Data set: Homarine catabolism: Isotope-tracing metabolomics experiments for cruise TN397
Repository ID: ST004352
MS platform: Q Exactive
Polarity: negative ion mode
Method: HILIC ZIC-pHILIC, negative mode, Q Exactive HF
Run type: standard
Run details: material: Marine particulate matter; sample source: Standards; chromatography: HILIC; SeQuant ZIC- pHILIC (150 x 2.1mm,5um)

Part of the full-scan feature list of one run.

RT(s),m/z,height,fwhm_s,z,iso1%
997,135.0191,7.0e4,23,-,-
997,255.1000,5.8e4,8,-,-
998,88.0029,1.1e5,56,-,-
998,214.0786,4.8e4,15,-,-
998,124.0731,4.3e4,26,-,-
999,164.0572,4.6e4,6,-,-
999,230.1048,4.3e4,14,-,-
1001,194.9055,1.7e5,49,-,-
1001,217.0726,4.7e4,5,-,-
1001,272.9248,4.6e4,15,-,-
1001,134.8936,4.5e4,8,-,-
1002,135.0554,1.7e5,24,-,-
1002,165.0775,1.1e5,23,-,-
1002,114.9330,7.6e4,14,-,-
1002,123.0383,5.5e4,13,-,-
1003,117.9277,1.5e5,40,-,-
1003,256.9466,4.1e4,4,-,-
1004,115.0503,6.0e4,56,-,-
1005,65.9974,3.7e5,23,-,-
1005,82.9598,6.5e4,11,-,-
1005,93.0002,6.2e4,71,-,-
1005,125.0711,5.8e4,13,-,-
1005,118.0036,5.3e4,26,-,-
1005,167.0568,5.0e4,10,-,-
1005,174.9403,4.3e4,6,-,-
1006,73.0157,2.3e5,13,-,-
1006,76.0028,2.1e5,8,-,-
1006,134.9809,1.6e5,112,-,-
1006,138.0300,1.5e5,49,-,-
1006,61.0052,5.3e4,9,-,-
1006,207.9530,4.9e4,18,-,-
1006,99.9248,4.7e4,16,-,-
1006,116.0787,4.4e4,10,-,-
1006,89.9798,4.1e4,7,-,-
1007,228.0699,5.6e4,13,-,-
1007,93.0276,5.5e4,20,-,-
1008,158.0353,6.4e4,18,-,-
1008,114.0550,5.1e4,20,-,-
1008,99.0076,5.0e4,23,-,-
1011,96.9590,4.3e5,7,-,-
